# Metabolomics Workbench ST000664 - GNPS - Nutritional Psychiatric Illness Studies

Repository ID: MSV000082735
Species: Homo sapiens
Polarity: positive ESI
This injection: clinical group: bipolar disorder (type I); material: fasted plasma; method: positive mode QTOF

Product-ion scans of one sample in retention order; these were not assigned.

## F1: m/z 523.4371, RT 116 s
strong (>30%): 184.073 505.348
medium (5-30%): 185.076 104.107 340.293 125.000 105.111
weak (<5%): 86.097 521.685 446.273 258.111

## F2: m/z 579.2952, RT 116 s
strong (>30%): 579.297 355.217
medium (5-30%): 59.062 337.202 373.225 519.234 465.188 385.291
weak (<5%): 549.154 195.036 325.204 435.166 521.348 561.492 239.005 299.280 298.267 279.113 217.017 281.137 519.280 458.206 519.158 117.012 433.157 561.405 519.261 459.232 523.231 325.215 577.494 521.233 521.266 521.424

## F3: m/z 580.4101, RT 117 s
strong (>30%): 522.354
medium (5-30%): 184.073 504.346
weak (<5%): 104.107 356.223

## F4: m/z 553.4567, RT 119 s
strong (>30%): 553.453 59.063
medium (5-30%): 535.404 493.320 491.313 319.200
weak (<5%): 499.458 482.396 223.168 493.161 466.360 325.194

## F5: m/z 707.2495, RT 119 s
strong (>30%): 427.012 707.250
medium (5-30%): 513.225 457.155 445.022 324.910 232.983
weak (<5%): 250.991 217.016 146.871 533.335 426.752 566.866 342.911 184.077 647.267 409.321 513.344 463.036

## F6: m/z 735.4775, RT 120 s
strong (>30%): 195.037 735.472
medium (5-30%): 541.389 675.345 116.968 675.255 675.459
weak (<5%): 544.339 184.079 455.008 655.421 617.174

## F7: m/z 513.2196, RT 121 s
strong (>30%): 513.222 457.150
medium (5-30%): 319.194 232.983 184.074 186.074 250.988 495.350
weak (<5%): 148.885 185.077 104.106 496.410 478.384 460.382 393.185 59.062 87.099 146.870 493.344 259.116 125.002 337.206 187.081 496.427

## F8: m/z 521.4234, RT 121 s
strong (>30%): 503.411 521.416 465.181 401.194
medium (5-30%): 467.396 259.016 510.355 405.369 195.040 461.207 485.388 213.052 391.279 485.405 411.328 485.433 391.356 479.208
weak (<5%): 165.030 400.944 387.335 355.260 319.261 184.081 461.247 147.019 383.308 279.228 245.192 104.102 231.170 189.159 184.068 409.118 397.320 175.147

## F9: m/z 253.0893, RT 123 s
strong (>30%): 195.037 116.969 59.063
medium (5-30%): 134.979
weak (<5%): 114.952 88.939 152.990

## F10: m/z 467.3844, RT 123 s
strong (>30%): 467.386 59.063
medium (5-30%): 404.360 432.356 414.343
weak (<5%): 450.362 386.358 450.350 320.255 253.204 280.237 413.349 409.364 390.350 215.182 330.239 450.372 396.338 258.239 83.098 325.223 200.150

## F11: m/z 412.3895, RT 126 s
strong (>30%): 412.389 59.062
medium (5-30%): 293.003 232.983 218.021 217.016 352.043 250.993
weak (<5%): 100.114 395.245 377.332 60.065 117.087 337.298 292.027 149.022 190.901 377.311

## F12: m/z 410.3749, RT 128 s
strong (>30%): 410.375 59.063
medium (5-30%): 149.024 393.224
weak (<5%): 393.327 113.135 294.213 352.319 151.074 165.092 266.184 279.162 71.087 265.188 167.039 392.327 261.152 375.268 57.074 177.092 393.286 375.327 230.174 81.076 335.300

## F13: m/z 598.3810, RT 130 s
strong (>30%): 598.384
medium (5-30%): 184.073 580.500 562.486 435.241 538.292 538.348 104.105
weak (<5%): 538.370 133.086 535.318 435.258 563.443 556.244 580.476 545.427 535.290 87.044 280.251 540.362 527.458 517.448 511.359 121.103 213.144 59.062 177.124 277.217 563.465 195.037

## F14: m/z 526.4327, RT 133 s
strong (>30%): 526.432 327.200
medium (5-30%): 184.073 509.399 185.075 509.183 133.086 177.113 186.079 453.119
weak (<5%): 508.372 89.059 124.999 283.174 221.141 315.289 490.432 239.145 89.069 397.050 365.152 509.211 491.412 265.176 227.221

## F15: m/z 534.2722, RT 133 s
strong (>30%): 433.155 534.271
medium (5-30%): 377.093 489.221 245.000 478.210 321.028
weak (<5%): 335.175 215.150 147.024 279.123 474.276 279.106 475.268 223.055 205.043

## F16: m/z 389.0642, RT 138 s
strong (>30%): 195.036
medium (5-30%): 116.968 371.056
weak (<5%): 389.066 134.979 310.997 152.987

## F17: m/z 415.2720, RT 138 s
strong (>30%): 295.195
medium (5-30%): 355.219 313.208
weak (<5%): 373.232 296.205 303.085 98.978 294.244

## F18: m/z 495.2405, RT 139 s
strong (>30%): 238.999 495.239 217.017
medium (5-30%): 301.211 301.081 197.153 377.208
weak (<5%): 59.064 415.300 259.060 279.231 459.383 435.234 377.182 124.998 195.031 295.191 477.396 109.105 179.144 393.138 95.092 135.126

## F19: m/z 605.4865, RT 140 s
strong (>30%): 605.484
medium (5-30%): 411.048 217.019 59.062 504.199
weak (<5%): 588.400 547.351 488.289 569.423 569.380 488.278 349.220 530.194 484.167 455.141 485.290 355.181 588.452 569.368 547.438 508.411 195.031 587.478 569.471 563.357 509.278 545.312 411.380 195.041

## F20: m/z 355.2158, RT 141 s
strong (>30%): 295.195
medium (5-30%): 313.205 355.217
weak (<5%): 296.198

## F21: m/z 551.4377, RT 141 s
strong (>30%): 295.194 551.439
medium (5-30%): 313.206 59.063
weak (<5%): 491.225 184.078 491.244 533.461 296.103 490.217

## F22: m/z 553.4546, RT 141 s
strong (>30%): 553.456 59.062
medium (5-30%): 297.196 493.227 296.201 512.205 456.137
weak (<5%): 493.301 295.203 195.038 295.214 495.359 459.358 433.224 313.209

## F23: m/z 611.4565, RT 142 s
strong (>30%): 295.195 551.433
medium (5-30%): 313.206 576.474 355.218 569.442 594.474
weak (<5%): 558.445 594.498 558.472 296.190 356.071 279.231 280.232 355.076 491.232 404.371 295.003 575.460 331.219 296.222 232.984

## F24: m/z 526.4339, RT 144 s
strong (>30%): 184.072 185.077 508.362 327.200
medium (5-30%): 186.080 104.107 343.324 509.408 133.086 124.999
weak (<5%): 509.390 89.061 177.109

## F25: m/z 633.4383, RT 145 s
strong (>30%): 633.447
medium (5-30%): 573.414 591.420
weak (<5%): 616.515 453.186 59.063 377.194 299.139 573.353 513.333 615.456 195.040 548.358 282.249 300.259 281.244 327.131 439.317 615.427 355.220 245.230 427.142 616.192 511.304 359.050 353.201 325.120 429.299 571.184 246.231

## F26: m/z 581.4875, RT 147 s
strong (>30%): 581.482 370.352
medium (5-30%): 184.074 59.063 369.352 523.383 524.365 195.033 563.334 521.238 546.375
weak (<5%): 387.307 295.111 161.132 521.270 460.214 203.043 387.217 253.093 238.994 564.439 563.480 133.111 524.392 521.378 463.214 341.306

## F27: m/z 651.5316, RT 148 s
strong (>30%): 651.533
medium (5-30%): 184.074 59.062 591.408 185.076
weak (<5%): 593.470 489.236 457.320 457.338 649.360 591.446 547.261 546.334 593.495 195.042 104.107 547.347 506.292

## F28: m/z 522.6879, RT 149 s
strong (>30%): 184.073
medium (5-30%): 486.406 504.343 504.409 104.110 504.430 392.361 506.358 504.320 435.143 124.998 240.005 217.019
weak (<5%): 468.396 459.219 339.282 459.190 328.325 279.239

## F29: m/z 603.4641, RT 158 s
strong (>30%): 321.211 603.468
medium (5-30%): 339.222
weak (<5%): 543.248 601.518 545.412 585.432 542.223

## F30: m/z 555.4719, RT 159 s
strong (>30%): 555.473 59.063
medium (5-30%): 497.275 372.099 356.068 266.996 355.065 223.066 371.096 372.117 296.223
weak (<5%): 268.009 282.058 495.250 208.033 321.206 224.065 451.182 281.049 513.212 355.080 553.709 195.036 60.065 537.270 59.084 282.042 226.049

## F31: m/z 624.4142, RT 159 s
strong (>30%): 624.407
medium (5-30%): 59.063 607.459 564.179 562.321 589.463
weak (<5%): 504.304 571.458 506.297 273.181 606.395 564.394 562.350 520.207 221.079 607.339 589.490 525.388 387.213 295.105

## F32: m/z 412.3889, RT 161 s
strong (>30%): 412.390 59.063
medium (5-30%): 293.003 217.019 218.020 232.984
weak (<5%): 395.261 352.050 100.112 311.216 149.022 311.011 100.118 330.230 327.221 59.085 250.997 323.229 250.985 146.874 395.234 395.396

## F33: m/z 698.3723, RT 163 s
strong (>30%): 698.365 638.308
medium (5-30%): 582.244 637.306 59.062 581.241 659.285
weak (<5%): 526.185 639.314 660.296 525.175 583.254 337.022 661.300 638.156 393.091 60.064 635.403 338.024 594.213

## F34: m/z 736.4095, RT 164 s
strong (>30%): 736.410
medium (5-30%): 100.113
weak (<5%): 637.307 83.086

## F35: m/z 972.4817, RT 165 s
strong (>30%): 637.305
medium (5-30%): 654.330 581.242 972.482
weak (<5%): 525.180 638.308

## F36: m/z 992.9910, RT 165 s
strong (>30%): 637.305 695.356
medium (5-30%): 654.331 581.239 993.002
weak (<5%): 59.064 659.301 638.300 525.195 635.257

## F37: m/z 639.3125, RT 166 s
strong (>30%): 639.310 583.247
medium (5-30%): 527.185 582.243
weak (<5%): 526.184 394.092 338.028 395.087 337.027 622.319 393.087 471.120 339.031 470.123 525.180 581.234 147.116

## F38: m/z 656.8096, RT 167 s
strong (>30%): 639.309 637.303 583.246
medium (5-30%): 581.239 640.313 656.809 582.247 527.185 654.329 584.251
weak (<5%): 525.180 526.180 638.314 337.024 393.085 395.093 339.030 338.026 394.093 648.295 471.124 528.185

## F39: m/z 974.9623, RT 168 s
strong (>30%): 637.305 659.280
medium (5-30%): 654.329 581.238 638.302 639.304
weak (<5%): 640.324 656.331 656.347 581.280 525.197 639.319 638.331 660.303 658.372 659.346 657.342 655.321 641.342

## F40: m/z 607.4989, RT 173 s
strong (>30%): 607.500
medium (5-30%): 590.449 572.462 549.351 59.063 413.319 547.362 590.479 195.035 547.336 355.208 589.444 547.278 487.319
weak (<5%): 465.180 253.089 547.381 355.224 589.516 184.073
